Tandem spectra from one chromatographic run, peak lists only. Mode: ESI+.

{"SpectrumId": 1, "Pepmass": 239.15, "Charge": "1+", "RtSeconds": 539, "peaks": [[181.94, 100], [77.88, 62], [195.10, 40], [220.98, 26], [207.02, 26], [162.98, 14], [221.95, 11], [171.08, 10], [211.12, 9], [71.97, 7], [203.01, 5], [165.99, 4], [87.91, 4]]}

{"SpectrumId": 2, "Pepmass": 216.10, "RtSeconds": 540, "peaks": [[198.04, 100], [173.89, 80], [181.01, 73], [198.99, 50], [163.12, 30], [97.94, 17], [130.90, 9], [135.08, 8], [137.96, 7], [188.08, 5], [103.93, 5], [184.06, 5], [172.86, 5], [132.09, 4]]}

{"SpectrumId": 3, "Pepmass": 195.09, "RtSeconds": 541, "peaks": [[137.91, 100], [177.05, 25], [163.00, 22], [135.08, 14], [167.03, 14], [88.84, 14], [127.01, 7], [135.89, 6], [110.02, 6], [150.98, 6], [133.16, 5], [149.00, 4], [151.79, 4]]}

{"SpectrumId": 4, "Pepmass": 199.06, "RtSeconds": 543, "peaks": [[125.94, 100], [124.87, 25], [71.92, 13], [166.93, 10], [181.07, 9], [163.02, 9], [134.90, 7], [99.98, 4]]}

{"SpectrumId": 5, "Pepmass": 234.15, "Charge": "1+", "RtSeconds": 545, "peaks": [[147.87, 100], [217.05, 83], [206.02, 67], [145.89, 60], [188.15, 56], [175.01, 53], [216.05, 47], [160.06, 36], [175.97, 33], [119.90, 12], [174.06, 11], [107.82, 8], [192.93, 7], [118.08, 6], [118.92, 6], [148.75, 5], [201.97, 4], [143.04, 4]]}

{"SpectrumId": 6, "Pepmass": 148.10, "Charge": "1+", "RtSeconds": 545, "peaks": [[133.00, 100], [131.84, 77], [74.08, 44], [119.87, 30], [117.77, 27], [104.87, 12], [108.12, 12], [115.05, 12], [122.97, 9], [86.88, 8], [79.17, 5], [120.83, 4]]}

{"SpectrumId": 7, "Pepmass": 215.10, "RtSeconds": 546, "peaks": [[151.00, 100], [105.91, 81], [197.00, 70], [186.99, 66], [183.05, 64], [197.88, 59], [172.11, 53], [144.05, 29], [170.86, 24], [130.92, 21], [173.02, 20], [158.94, 20], [130.07, 20], [171.52, 18], [101.75, 18], [157.02, 15], [186.05, 15], [71.97, 15], [142.84, 14], [79.07, 14], [184.86, 12], [77.92, 11]]}

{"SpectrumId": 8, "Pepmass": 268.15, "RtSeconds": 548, "peaks": [[249.99, 100], [226.13, 97], [251.08, 30], [236.03, 27], [224.02, 9], [221.90, 7], [223.05, 6], [232.05, 5], [159.01, 5], [240.17, 5], [150.16, 5], [115.71, 4], [193.81, 4]]}

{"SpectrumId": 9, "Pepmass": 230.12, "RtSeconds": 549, "peaks": [[173.88, 100], [188.02, 38], [197.91, 38], [212.02, 19], [201.91, 14], [213.03, 8]]}

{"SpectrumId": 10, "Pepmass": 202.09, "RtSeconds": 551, "peaks": [[145.85, 100], [184.90, 38], [173.85, 17], [170.07, 15], [183.94, 11], [124.03, 9], [186.91, 7], [157.09, 7], [131.88, 6], [101.91, 5], [159.06, 4]]}

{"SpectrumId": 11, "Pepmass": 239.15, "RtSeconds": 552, "peaks": [[78.08, 100], [159.97, 48], [187.97, 25], [239.06, 14]]}

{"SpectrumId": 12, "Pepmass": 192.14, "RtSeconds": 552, "peaks": [[149.95, 100], [159.87, 27], [174.79, 22], [173.96, 21], [118.97, 11], [164.05, 8], [132.86, 7], [173.10, 5], [100.91, 4]]}

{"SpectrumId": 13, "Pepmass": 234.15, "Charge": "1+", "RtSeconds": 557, "peaks": [[216.92, 100], [147.92, 55], [205.95, 44], [188.10, 38], [174.99, 29], [146.07, 28], [159.97, 26], [215.84, 26], [176.11, 20], [174.05, 13], [170.90, 11], [119.90, 10], [173.12, 8], [199.01, 6], [177.01, 6], [149.03, 5], [201.95, 5], [219.01, 5], [107.84, 5], [132.99, 5], [119.02, 5], [192.97, 5]]}

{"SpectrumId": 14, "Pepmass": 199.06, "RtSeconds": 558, "peaks": [[125.91, 100], [180.97, 32], [124.90, 27], [72.00, 20], [166.82, 14], [135.11, 8], [163.18, 7]]}

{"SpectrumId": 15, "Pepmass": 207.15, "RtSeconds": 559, "peaks": [[150.92, 100], [133.03, 94], [189.02, 51], [88.94, 38], [165.09, 31], [145.09, 28], [174.79, 25], [71.98, 24], [128.97, 11], [190.03, 10], [148.98, 9], [178.99, 7], [171.11, 6], [146.83, 5]]}

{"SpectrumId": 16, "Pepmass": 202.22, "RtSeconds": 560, "peaks": [[145.88, 100], [184.09, 49], [184.90, 40], [174.02, 15], [123.91, 14], [169.95, 13], [132.00, 8], [156.91, 8], [166.02, 6], [102.01, 5]]}

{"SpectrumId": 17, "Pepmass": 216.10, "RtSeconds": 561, "peaks": [[173.92, 100], [198.94, 70], [198.00, 49], [97.90, 19], [171.07, 19], [188.19, 14], [112.00, 13], [132.94, 11], [181.09, 10], [103.80, 9], [151.89, 8], [157.07, 8], [145.84, 5], [137.80, 5], [117.04, 5], [83.99, 4]]}

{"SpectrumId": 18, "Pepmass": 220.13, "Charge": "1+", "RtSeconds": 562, "peaks": [[149.95, 100], [132.90, 21], [202.94, 14], [174.02, 11], [205.13, 8], [192.15, 8], [201.98, 6], [177.92, 5]]}

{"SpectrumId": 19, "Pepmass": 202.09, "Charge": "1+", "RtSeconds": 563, "peaks": [[145.91, 100], [184.08, 44], [185.02, 26], [169.97, 16], [174.20, 14], [124.05, 12], [142.07, 9], [102.00, 8], [131.93, 7], [118.95, 6], [95.84, 5]]}

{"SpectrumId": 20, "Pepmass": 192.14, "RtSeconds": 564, "peaks": [[174.92, 100], [159.81, 47], [149.91, 45], [164.06, 19], [174.18, 19], [118.93, 18], [121.90, 10], [147.13, 4]]}

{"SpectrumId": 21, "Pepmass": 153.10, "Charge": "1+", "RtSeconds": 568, "peaks": [[82.90, 100], [134.92, 47], [120.93, 42], [83.92, 31], [138.80, 25], [107.06, 20], [96.84, 12], [69.06, 12], [94.97, 11], [135.80, 9], [125.09, 7], [85.04, 7], [123.21, 6], [54.94, 5], [93.05, 5]]}

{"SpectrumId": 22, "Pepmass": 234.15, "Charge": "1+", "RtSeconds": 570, "peaks": [[216.97, 100], [206.10, 37], [147.87, 36], [146.05, 30], [159.97, 24], [188.11, 21], [176.07, 15], [216.16, 14], [175.02, 13], [119.05, 8], [201.95, 8], [173.02, 7], [119.98, 5], [174.06, 5]]}

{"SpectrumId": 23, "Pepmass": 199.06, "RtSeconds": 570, "peaks": [[125.92, 100], [124.90, 34], [180.97, 31], [71.90, 24], [166.99, 16], [134.97, 8], [108.94, 5], [99.97, 5], [127.90, 4]]}

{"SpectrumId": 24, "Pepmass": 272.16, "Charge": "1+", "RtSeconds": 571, "peaks": [[254.06, 100], [255.03, 49], [186.99, 47], [198.99, 46], [239.98, 29], [244.26, 20], [227.05, 12], [183.93, 9], [226.05, 8], [159.10, 8], [170.84, 7], [160.09, 7], [139.86, 7], [236.13, 6], [211.07, 6], [230.06, 6], [128.31, 5], [122.12, 5], [127.75, 5], [191.14, 5], [213.90, 5], [85.92, 5]]}

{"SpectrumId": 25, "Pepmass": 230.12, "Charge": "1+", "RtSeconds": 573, "peaks": [[173.95, 100], [123.90, 51], [132.93, 29], [212.06, 27], [212.97, 25], [187.99, 12], [129.93, 9], [197.99, 9], [201.99, 7], [137.94, 5], [144.14, 5]]}

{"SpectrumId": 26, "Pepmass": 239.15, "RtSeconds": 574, "peaks": [[77.92, 100], [181.98, 51], [220.96, 24], [195.06, 22], [206.97, 10], [71.98, 7], [221.97, 7], [170.85, 6], [196.94, 5], [132.91, 4]]}

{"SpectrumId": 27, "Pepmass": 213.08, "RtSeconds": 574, "peaks": [[77.87, 100], [171.05, 67], [194.99, 29], [180.96, 26], [71.90, 17], [88.05, 9], [185.14, 8], [138.95, 6], [140.99, 6]]}

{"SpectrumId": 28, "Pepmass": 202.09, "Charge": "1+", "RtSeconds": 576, "peaks": [[145.92, 100], [183.96, 33], [184.97, 26], [123.95, 21], [169.98, 18], [174.03, 12], [131.95, 8], [102.08, 5]]}

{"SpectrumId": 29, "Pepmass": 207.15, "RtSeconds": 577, "peaks": [[150.94, 100], [132.89, 64], [188.96, 47], [145.07, 41], [164.99, 36], [88.95, 35], [71.85, 21], [174.85, 20], [128.92, 12], [189.97, 12], [146.92, 9], [178.99, 6], [136.77, 6], [161.03, 5], [132.02, 4]]}

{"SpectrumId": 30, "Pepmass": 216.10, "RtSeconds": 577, "peaks": [[173.92, 100], [173.02, 64], [198.98, 58], [198.02, 38], [97.91, 30], [86.00, 26], [132.94, 20], [131.02, 13], [171.00, 11], [184.14, 9], [145.04, 9], [109.86, 8], [181.14, 7], [188.09, 7], [138.09, 4]]}

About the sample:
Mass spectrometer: LTQ Orbitrap XL
Study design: Non-target screening of polar organic contaminants in Swiss wastewater effluent using high resolution MS/MS.
Preparation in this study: LC-HRMS/MS on LTQ Orbitrap XL, positive electrospray ionization mode.
Material: wastewater effluent
Method: positive mode, LTQ Orbitrap XL
Dataset: Characterising Swiss Wastewater with HR-MS/MS 2014
